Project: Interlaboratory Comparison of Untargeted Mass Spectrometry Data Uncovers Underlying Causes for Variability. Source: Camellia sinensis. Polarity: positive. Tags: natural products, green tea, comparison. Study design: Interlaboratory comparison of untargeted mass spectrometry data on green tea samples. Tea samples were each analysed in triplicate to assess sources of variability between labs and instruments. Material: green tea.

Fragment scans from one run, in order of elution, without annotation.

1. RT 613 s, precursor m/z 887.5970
m/z 609.271 (I 100)
m/z 610.274 (I 40)
m/z 591.262 (I 18)
m/z 608.264 (I 14)
m/z 611.277 (I 10)
m/z 592.264 (I 8)
m/z 853.471 (I 4)
m/z 869.559 (I 4)
m/z 804.549 (I 4)

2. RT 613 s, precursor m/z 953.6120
m/z 953.582 (I 100)
m/z 953.676 (I 6)
m/z 953.490 (I 1)
m/z 952.575 (I 1)

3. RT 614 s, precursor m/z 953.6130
m/z 953.581 (I 100)
m/z 953.676 (I 5)
m/z 953.482 (I 1)
m/z 952.571 (I 1)

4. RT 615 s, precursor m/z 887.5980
m/z 609.271 (I 100)
m/z 610.274 (I 39)
m/z 591.259 (I 16)
m/z 608.262 (I 14)
m/z 611.277 (I 8)
m/z 592.262 (I 7)
m/z 869.553 (I 3)
m/z 853.469 (I 3)

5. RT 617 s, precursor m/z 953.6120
m/z 953.581 (I 100)
m/z 953.677 (I 5)
m/z 953.494 (I 1)
m/z 952.565 (I 1)

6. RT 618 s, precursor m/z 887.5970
m/z 609.271 (I 100)
m/z 610.274 (I 38)
m/z 591.259 (I 18)
m/z 608.263 (I 15)
m/z 611.276 (I 8)
m/z 592.263 (I 7)
m/z 853.473 (I 3)

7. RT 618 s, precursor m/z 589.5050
m/z 313.274 (I 100)
m/z 259.206 (I 89)
m/z 333.243 (I 57)
m/z 241.195 (I 25)
m/z 314.278 (I 25)
m/z 571.472 (I 23)
m/z 260.209 (I 22)
m/z 334.246 (I 14)
m/z 161.134 (I 12)
m/z 147.118 (I 11)
m/z 175.149 (I 8)
m/z 572.474 (I 7)
m/z 231.212 (I 6)
m/z 315.233 (I 6)
m/z 133.101 (I 6)
m/z 242.200 (I 5)
m/z 159.118 (I 5)
m/z 185.133 (I 4)

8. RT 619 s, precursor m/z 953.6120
m/z 953.581 (I 100)
m/z 953.676 (I 5)
m/z 952.568 (I 1)
m/z 953.499 (I 1)

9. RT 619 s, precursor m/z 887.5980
m/z 609.271 (I 100)
m/z 610.274 (I 40)
m/z 591.261 (I 15)
m/z 608.261 (I 14)
m/z 611.277 (I 8)
m/z 592.262 (I 7)

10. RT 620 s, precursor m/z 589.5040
m/z 259.206 (I 100)
m/z 313.274 (I 100)
m/z 333.243 (I 58)
m/z 241.197 (I 31)
m/z 314.278 (I 23)
m/z 161.134 (I 17)
m/z 260.210 (I 16)
m/z 334.246 (I 16)
m/z 571.472 (I 15)
m/z 147.118 (I 12)
m/z 175.149 (I 8)
m/z 572.480 (I 8)
m/z 231.211 (I 7)
m/z 242.199 (I 6)
m/z 239.237 (I 6)
m/z 315.232 (I 6)
m/z 335.255 (I 5)
m/z 135.117 (I 4)

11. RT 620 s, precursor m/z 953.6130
m/z 953.580 (I 100)
m/z 953.676 (I 8)
m/z 952.569 (I 4)
m/z 953.454 (I 1)

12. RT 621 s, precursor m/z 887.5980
m/z 609.271 (I 100)
m/z 610.274 (I 41)
m/z 591.261 (I 17)
m/z 608.263 (I 15)
m/z 611.276 (I 8)
m/z 592.264 (I 7)
m/z 853.468 (I 3)
